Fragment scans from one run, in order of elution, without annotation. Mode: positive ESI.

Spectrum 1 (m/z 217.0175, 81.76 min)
pic 111.149 / 4
pic 114.128 / 7
pic 115.049 / 3
pic 121.084 / 2
pic 127.017 / 2
pic 129.036 / 3
pic 130.071 / 5
pic 141.044 / 4
pic 143.082 / 3
pic 147.141 / 3
pic 154.963 / 77
pic 156.033 / 3
pic 157.072 / 100
pic 157.901 / 17
pic 159.070 / 17
pic 161.087 / 4
pic 163.112 / 6
pic 173.060 / 74
pic 175.115 / 25
pic 175.899 / 7
pic 180.204 / 4
pic 182.008 / 5
pic 199.065 / 90
pic 200.209 / 19
pic 202.109 / 5
pic 212.079 / 5
pic 213.121 / 2
pic 215.107 / 7

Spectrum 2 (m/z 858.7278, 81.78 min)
pic 183.966 / 100
pic 553.033 / 3
pic 561.636 / 2
pic 587.644 / 3
pic 594.591 / 4
pic 675.824 / 5
pic 689.717 / 2
pic 718.070 / 2
pic 745.714 / 2
pic 770.826 / 2
pic 771.747 / 7
pic 773.363 / 3
pic 774.065 / 6
pic 798.677 / 8
pic 799.800 / 4
pic 800.714 / 5
pic 814.837 / 2
pic 840.869 / 16
pic 841.757 / 9

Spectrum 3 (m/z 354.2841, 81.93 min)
pic 103.014 / 100
pic 119.118 / 2
pic 122.842 / 2
pic 164.132 / 4
pic 174.989 / 74
pic 175.895 / 2
pic 181.135 / 3
pic 183.222 / 6
pic 194.185 / 3
pic 199.163 / 4
pic 209.211 / 5
pic 210.061 / 4
pic 222.213 / 3
pic 254.204 / 3
pic 262.329 / 3
pic 266.986 / 52
pic 269.057 / 11
pic 269.950 / 3
pic 272.134 / 3
pic 273.168 / 5
pic 285.018 / 12
pic 286.948 / 6
pic 289.313 / 2
pic 290.281 / 5
pic 294.214 / 12
pic 295.190 / 6
pic 296.123 / 5
pic 297.234 / 7
pic 301.687 / 3
pic 308.135 / 4
pic 313.085 / 3
pic 318.220 / 6
pic 326.404 / 3
pic 336.244 / 41
pic 337.289 / 47
pic 339.198 / 6

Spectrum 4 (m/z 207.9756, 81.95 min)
pic 111.047 / 6
pic 115.986 / 10
pic 121.997 / 5
pic 126.077 / 3
pic 130.992 / 7
pic 137.146 / 5
pic 150.027 / 20
pic 151.183 / 13
pic 162.093 / 12
pic 163.016 / 28
pic 164.172 / 8
pic 165.121 / 50
pic 166.075 / 61
pic 166.919 / 8
pic 173.175 / 25
pic 180.150 / 28
pic 181.160 / 5
pic 190.165 / 71
pic 191.126 / 100

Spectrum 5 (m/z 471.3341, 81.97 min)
pic 199.054 / 6
pic 205.181 / 5
pic 211.112 / 6
pic 233.174 / 5
pic 237.211 / 8
pic 244.015 / 5
pic 271.248 / 19
pic 281.190 / 6
pic 283.242 / 8
pic 287.036 / 12
pic 289.142 / 5
pic 298.136 / 8
pic 311.229 / 5
pic 314.236 / 11
pic 329.250 / 6
pic 339.283 / 14
pic 353.197 / 5
pic 366.291 / 7
pic 382.208 / 5
pic 383.211 / 13
pic 387.097 / 26
pic 390.119 / 6
pic 398.239 / 8
pic 411.229 / 68
pic 412.194 / 24
pic 413.281 / 14
pic 415.315 / 12
pic 425.500 / 19
pic 428.485 / 11
pic 429.204 / 8
pic 435.455 / 8
pic 436.408 / 6
pic 453.358 / 100
pic 454.421 / 45
pic 455.411 / 6
pic 462.851 / 7

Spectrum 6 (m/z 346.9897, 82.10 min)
pic 81.045 / 3
pic 83.044 / 4
pic 95.062 / 2
pic 99.022 / 3
pic 109.039 / 6
pic 123.130 / 8
pic 126.027 / 6
pic 151.166 / 11
pic 161.079 / 8
pic 163.074 / 13
pic 165.141 / 12
pic 171.105 / 3
pic 179.204 / 4
pic 187.178 / 9
pic 194.967 / 3
pic 213.194 / 6
pic 217.151 / 3
pic 219.095 / 3
pic 226.927 / 5
pic 237.063 / 3
pic 243.042 / 4
pic 249.091 / 2
pic 253.145 / 6
pic 260.963 / 2
pic 262.298 / 7
pic 263.291 / 6
pic 269.233 / 5
pic 287.111 / 14
pic 289.327 / 17
pic 301.309 / 10
pic 303.194 / 9
pic 305.148 / 5
pic 311.229 / 5
pic 312.275 / 4
pic 329.338 / 100
pic 330.199 / 15

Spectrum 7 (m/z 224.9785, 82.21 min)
pic 56.953 / 2
pic 100.083 / 5
pic 113.097 / 4
pic 115.036 / 2
pic 123.098 / 7
pic 124.105 / 7
pic 142.082 / 4
pic 147.116 / 4
pic 149.018 / 2
pic 151.166 / 17
pic 153.024 / 6
pic 161.094 / 2
pic 164.038 / 6
pic 165.041 / 14
pic 167.149 / 5
pic 168.081 / 7
pic 169.126 / 7
pic 179.120 / 33
pic 180.111 / 3
pic 181.095 / 3
pic 182.116 / 15
pic 182.993 / 22
pic 184.041 / 11
pic 189.113 / 9
pic 197.048 / 7
pic 207.074 / 100
pic 208.036 / 31

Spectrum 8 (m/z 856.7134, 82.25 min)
pic 183.986 / 100
pic 184.930 / 2
pic 396.206 / 2
pic 429.381 / 3
pic 543.125 / 3
pic 567.273 / 5
pic 573.350 / 3
pic 574.725 / 5
pic 578.708 / 3
pic 586.613 / 3
pic 588.744 / 3
pic 592.538 / 3
pic 594.674 / 4
pic 599.617 / 8
pic 600.678 / 6
pic 602.578 / 2
pic 690.961 / 2
pic 695.246 / 6
pic 710.602 / 3
pic 732.309 / 2
pic 769.478 / 6
pic 770.567 / 2
pic 771.518 / 6
pic 772.250 / 8
pic 775.101 / 9
pic 795.292 / 4
pic 796.732 / 11
pic 797.818 / 35
pic 798.647 / 9
pic 810.368 / 4
pic 813.790 / 5
pic 817.454 / 3
pic 821.829 / 5
pic 838.898 / 14
pic 839.824 / 3
pic 848.509 / 6

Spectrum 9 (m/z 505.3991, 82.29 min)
pic 149.190 / 4
pic 220.107 / 4
pic 253.194 / 6
pic 256.151 / 4
pic 275.221 / 5
pic 277.214 / 5
pic 283.264 / 5
pic 285.238 / 8
pic 299.219 / 6
pic 349.288 / 10
pic 354.405 / 4
pic 358.216 / 6
pic 375.408 / 4
pic 377.341 / 4
pic 385.325 / 6
pic 388.033 / 5
pic 402.472 / 5
pic 403.410 / 5
pic 411.273 / 7
pic 417.431 / 6
pic 420.080 / 7
pic 421.099 / 6
pic 423.165 / 9
pic 428.455 / 6
pic 431.471 / 7
pic 445.252 / 41
pic 446.221 / 9
pic 447.364 / 26
pic 459.386 / 9
pic 461.511 / 12
pic 463.401 / 9
pic 469.426 / 4
pic 487.534 / 100
pic 488.571 / 48
pic 496.449 / 15
pic 497.294 / 33

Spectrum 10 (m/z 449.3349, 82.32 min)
pic 85.059 / 19
pic 100.138 / 10
pic 141.156 / 31
pic 142.174 / 38
pic 143.163 / 13
pic 149.046 / 7
pic 277.260 / 7
pic 281.195 / 9
pic 288.871 / 20
pic 289.681 / 11
pic 290.324 / 45
pic 291.203 / 58
pic 307.198 / 13
pic 308.180 / 25
pic 309.147 / 15
pic 323.216 / 6
pic 331.292 / 8
pic 343.184 / 14
pic 361.356 / 9
pic 364.185 / 10
pic 365.230 / 18
pic 367.199 / 15
pic 375.441 / 10
pic 383.150 / 9
pic 387.412 / 11
pic 389.315 / 31
pic 390.146 / 11
pic 391.357 / 41
pic 392.265 / 16
pic 405.229 / 6
pic 406.038 / 6
pic 407.319 / 11
pic 414.416 / 7
pic 431.516 / 100
pic 432.426 / 26
pic 433.322 / 10

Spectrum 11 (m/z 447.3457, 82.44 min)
pic 85.055 / 17
pic 99.049 / 14
pic 141.073 / 74
pic 148.945 / 4
pic 289.125 / 100
pic 307.186 / 27
pic 389.241 / 2
pic 429.456 / 3
pic 431.235 / 4

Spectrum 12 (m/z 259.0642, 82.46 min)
pic 90.027 / 8
pic 151.091 / 7
pic 154.039 / 16
pic 156.952 / 31
pic 159.073 / 8
pic 163.166 / 6
pic 177.068 / 13
pic 180.177 / 6
pic 185.012 / 5
pic 197.192 / 6
pic 199.209 / 19
pic 200.127 / 9
pic 210.171 / 20
pic 217.001 / 100
pic 224.103 / 23
pic 230.258 / 10
pic 241.189 / 89
pic 242.202 / 36

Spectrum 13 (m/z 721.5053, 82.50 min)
pic 183.994 / 46
pic 308.372 / 13
pic 353.075 / 10
pic 397.413 / 20
pic 423.418 / 12
pic 477.113 / 9
pic 506.689 / 14
pic 533.571 / 16
pic 557.493 / 13
pic 565.278 / 13
pic 575.445 / 37
pic 576.899 / 10
pic 577.681 / 19
pic 602.873 / 12
pic 604.604 / 10
pic 615.610 / 10
pic 620.757 / 11
pic 623.486 / 10
pic 625.154 / 15
pic 634.337 / 18
pic 639.266 / 17
pic 647.528 / 10
pic 658.427 / 11
pic 659.648 / 17
pic 661.548 / 51
pic 662.950 / 13
pic 663.660 / 69
pic 677.692 / 16
pic 679.968 / 17
pic 687.629 / 13
pic 702.647 / 25
pic 703.646 / 100
pic 704.605 / 45
pic 705.489 / 22
pic 706.475 / 11
pic 712.153 / 10

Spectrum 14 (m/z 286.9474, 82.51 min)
pic 97.049 / 3
pic 104.992 / 100
pic 150.934 / 3
pic 158.811 / 3
pic 177.067 / 43
pic 205.019 / 3
pic 215.826 / 3
pic 242.771 / 3
pic 257.739 / 3
pic 274.114 / 3
pic 275.185 / 3
pic 275.807 / 3

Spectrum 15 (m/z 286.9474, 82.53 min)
pic 88.118 / 3
pic 104.903 / 100
pic 105.849 / 4
pic 113.062 / 6
pic 123.026 / 7
pic 128.998 / 2
pic 143.059 / 4
pic 155.069 / 7
pic 171.134 / 4
pic 175.001 / 7
pic 177.063 / 19
pic 184.017 / 5
pic 185.117 / 12
pic 189.117 / 9
pic 195.155 / 3
pic 197.235 / 2
pic 199.174 / 8
pic 199.953 / 2
pic 202.030 / 2
pic 203.060 / 2
pic 205.113 / 24
pic 216.274 / 3
pic 217.270 / 3
pic 223.021 / 4
pic 224.825 / 12
pic 226.010 / 3
pic 227.009 / 29
pic 228.106 / 11
pic 229.039 / 16
pic 241.145 / 7
pic 259.286 / 4
pic 260.177 / 3
pic 268.241 / 6
pic 269.170 / 48
pic 270.105 / 22

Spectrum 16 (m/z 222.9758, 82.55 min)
pic 99.138 / 5
pic 109.048 / 3
pic 116.967 / 3
pic 120.986 / 4
pic 123.153 / 3
pic 138.063 / 3
pic 140.005 / 3
pic 145.905 / 2
pic 147.093 / 6
pic 149.102 / 11
pic 151.107 / 4
pic 153.047 / 7
pic 154.089 / 4
pic 163.070 / 24
pic 163.988 / 7
pic 165.023 / 8
pic 166.120 / 5
pic 167.011 / 3
pic 177.071 / 10
pic 179.068 / 3
pic 180.020 / 3
pic 181.057 / 6
pic 181.981 / 18
pic 187.059 / 2
pic 195.207 / 8
pic 204.154 / 6
pic 205.068 / 100
pic 206.012 / 5
pic 207.023 / 11
pic 209.054 / 4

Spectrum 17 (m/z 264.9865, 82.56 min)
pic 221.992 / 6
pic 222.977 / 100
pic 223.978 / 84
pic 224.978 / 25
pic 264.986 / 87

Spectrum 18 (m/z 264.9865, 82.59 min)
pic 95.017 / 3
pic 99.118 / 3
pic 104.952 / 3
pic 108.998 / 2
pic 111.107 / 4
pic 112.008 / 2
pic 123.034 / 7
pic 135.157 / 2
pic 137.112 / 3
pic 149.055 / 13
pic 155.166 / 3
pic 165.158 / 5
pic 169.110 / 2
pic 172.111 / 3
pic 177.145 / 5
pic 181.075 / 6
pic 185.113 / 2
pic 189.166 / 3
pic 191.154 / 9
pic 193.090 / 4
pic 201.063 / 3
pic 203.253 / 4
pic 205.094 / 17
pic 206.032 / 3
pic 207.062 / 8
pic 209.118 / 3
pic 219.121 / 6
pic 221.227 / 6
pic 223.172 / 11
pic 224.893 / 2
pic 229.195 / 7
pic 246.113 / 9
pic 247.195 / 100
pic 248.237 / 11

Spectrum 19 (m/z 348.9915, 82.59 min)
pic 142.128 / 54
pic 160.209 / 53
pic 239.889 / 59
pic 249.239 / 64
pic 288.983 / 100

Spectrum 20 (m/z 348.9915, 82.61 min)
pic 91.110 / 5
pic 123.092 / 4
pic 139.034 / 3
pic 152.935 / 5
pic 161.161 / 8
pic 165.109 / 3
pic 167.088 / 5
pic 177.068 / 11
pic 181.789 / 8
pic 187.053 / 12
pic 191.226 / 9
pic 195.202 / 15
pic 197.066 / 10
pic 205.148 / 4
pic 209.060 / 6
pic 212.153 / 4
pic 239.273 / 5
pic 247.170 / 7
pic 261.184 / 11
pic 264.210 / 5
pic 265.202 / 11
pic 267.010 / 11
pic 275.196 / 4
pic 288.181 / 8
pic 289.159 / 39
pic 291.091 / 22
pic 292.969 / 10
pic 303.373 / 10
pic 305.168 / 12
pic 306.204 / 6
pic 307.333 / 13
pic 308.187 / 8
pic 321.389 / 6
pic 331.318 / 100
pic 332.364 / 19
pic 340.407 / 12

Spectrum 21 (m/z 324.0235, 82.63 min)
pic 141.930 / 3
pic 157.005 / 4
pic 175.834 / 5
pic 180.028 / 6
pic 181.126 / 15
pic 192.133 / 3
pic 196.132 / 5
pic 198.243 / 3
pic 205.177 / 3
pic 210.200 / 4
pic 226.207 / 4
pic 233.178 / 4
pic 235.216 / 3
pic 236.162 / 10
pic 238.931 / 9
pic 242.079 / 3
pic 243.114 / 6
pic 249.281 / 3
pic 250.144 / 4
pic 261.174 / 7
pic 264.145 / 78
pic 265.056 / 93
pic 266.038 / 33
pic 267.048 / 7
pic 268.270 / 6
pic 279.293 / 3
pic 280.200 / 7
pic 281.028 / 8
pic 282.299 / 5
pic 283.172 / 3
pic 288.280 / 9
pic 296.299 / 8
pic 305.364 / 26
pic 306.233 / 100
pic 307.266 / 26
pic 307.915 / 3

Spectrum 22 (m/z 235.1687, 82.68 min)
pic 137.167 / 5
pic 147.113 / 2
pic 149.025 / 2
pic 151.110 / 4
pic 161.124 / 6
pic 165.106 / 3
pic 175.061 / 12
pic 176.070 / 6
pic 177.108 / 6
pic 178.154 / 3
pic 179.113 / 16
pic 189.157 / 8
pic 191.044 / 4
pic 192.114 / 8
pic 193.027 / 100
pic 194.040 / 7
pic 207.033 / 3
pic 217.136 / 45
pic 217.997 / 6
pic 235.165 / 41

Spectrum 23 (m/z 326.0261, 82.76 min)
pic 101.021 / 3
pic 123.092 / 4
pic 131.083 / 4
pic 133.095 / 2
pic 152.921 / 2
pic 169.143 / 3
pic 171.102 / 2
pic 179.180 / 3
pic 180.011 / 3
pic 185.115 / 2
pic 187.066 / 3
pic 193.070 / 3
pic 202.168 / 3
pic 216.142 / 2
pic 219.004 / 2
pic 222.263 / 2
pic 238.122 / 2
pic 240.272 / 2
pic 251.012 / 3
pic 265.180 / 7
pic 266.037 / 100
pic 267.080 / 56
pic 268.078 / 15
pic 282.284 / 4
pic 283.258 / 4
pic 284.103 / 9
pic 285.066 / 4
pic 290.241 / 5
pic 298.203 / 3
pic 307.281 / 7
pic 308.221 / 50
pic 309.277 / 16

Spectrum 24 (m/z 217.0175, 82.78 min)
pic 86.977 / 2
pic 107.080 / 6
pic 111.067 / 9
pic 123.098 / 3
pic 129.143 / 2
pic 133.129 / 2
pic 135.164 / 4
pic 140.145 / 3
pic 143.045 / 3
pic 147.122 / 6
pic 153.948 / 2
pic 155.031 / 67
pic 157.051 / 100
pic 158.036 / 4
pic 159.129 / 8
pic 161.150 / 3
pic 173.100 / 91
pic 175.123 / 10
pic 176.004 / 8
pic 181.165 / 7
pic 182.028 / 4
pic 183.126 / 2
pic 189.203 / 9
pic 199.108 / 79
pic 200.098 / 7

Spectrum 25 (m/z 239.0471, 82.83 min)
pic 116.968 / 42
pic 117.971 / 19
pic 118.974 / 2
pic 124.111 / 3
pic 138.000 / 100
pic 138.127 / 3
pic 138.984 / 6
pic 139.113 / 3
pic 139.969 / 4
pic 156.011 / 9
pic 162.000 / 49
pic 164.144 / 3
pic 169.874 / 2
pic 179.027 / 83
pic 180.010 / 8
pic 180.995 / 58
pic 182.154 / 19
pic 195.035 / 6
pic 196.039 / 30
pic 196.169 / 7
pic 197.040 / 73
pic 221.153 / 2
pic 221.201 / 5
pic 222.185 / 9

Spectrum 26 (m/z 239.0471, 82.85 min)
pic 124.122 / 3
pic 133.074 / 7
pic 164.130 / 2
pic 179.021 / 100
pic 179.990 / 6
pic 181.089 / 6
pic 182.157 / 6
pic 193.116 / 5
pic 196.094 / 17
pic 197.031 / 32
pic 203.217 / 2
pic 221.221 / 27
pic 222.211 / 4

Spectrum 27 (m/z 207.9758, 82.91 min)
pic 151.123 / 1
pic 166.000 / 1
pic 166.086 / 4
pic 190.121 / 1
pic 207.976 / 100

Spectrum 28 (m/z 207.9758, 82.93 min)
pic 83.042 / 5
pic 102.035 / 12
pic 109.117 / 4
pic 110.038 / 3
pic 116.079 / 13
pic 120.939 / 15
pic 128.125 / 5
pic 135.132 / 9
pic 138.097 / 4
pic 148.047 / 34
pic 149.124 / 16
pic 150.130 / 29
pic 151.090 / 18
pic 152.115 / 8
pic 163.048 / 6
pic 164.096 / 10
pic 165.104 / 20
pic 166.076 / 100
pic 166.984 / 17
pic 180.193 / 37

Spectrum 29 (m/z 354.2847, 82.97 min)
pic 102.994 / 100
pic 175.092 / 54
pic 180.021 / 6
pic 182.042 / 4
pic 266.932 / 67
pic 269.032 / 7
pic 285.070 / 7
pic 294.181 / 8
pic 295.164 / 8
pic 296.145 / 3
pic 297.066 / 7
pic 298.235 / 2
pic 308.314 / 2
pic 313.239 / 3
pic 318.824 / 4
pic 336.316 / 19
pic 337.269 / 50
pic 338.152 / 2
pic 339.092 / 3

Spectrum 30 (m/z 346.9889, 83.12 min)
pic 97.048 / 8
pic 110.974 / 4
pic 124.980 / 6
pic 135.021 / 26
pic 152.987 / 9
pic 161.176 / 9
pic 163.182 / 5
pic 181.042 / 10
pic 187.029 / 7
pic 188.899 / 6
pic 197.964 / 6
pic 203.125 / 21
pic 205.040 / 8
pic 208.998 / 14
pic 231.142 / 4
pic 233.177 / 4
pic 240.920 / 13
pic 250.121 / 14
pic 251.143 / 22
pic 262.128 / 11
pic 263.181 / 7
pic 264.292 / 6
pic 264.977 / 13
pic 265.877 / 7
pic 283.051 / 5
pic 287.141 / 42
pic 288.137 / 20
pic 289.085 / 14
pic 291.285 / 10
pic 301.123 / 13
pic 305.289 / 24
pic 306.115 / 11
pic 311.381 / 41
pic 318.251 / 7
pic 329.314 / 100
pic 330.174 / 25

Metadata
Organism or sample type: Homo sapiens
Acquired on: LTQ Orbitrap Velos
Material: Calu-3 2B4 cells
Time: 0 hours
Treatment: MERS-CoV delta35 mutant infection
Method: lipidomics, positive mode
Title: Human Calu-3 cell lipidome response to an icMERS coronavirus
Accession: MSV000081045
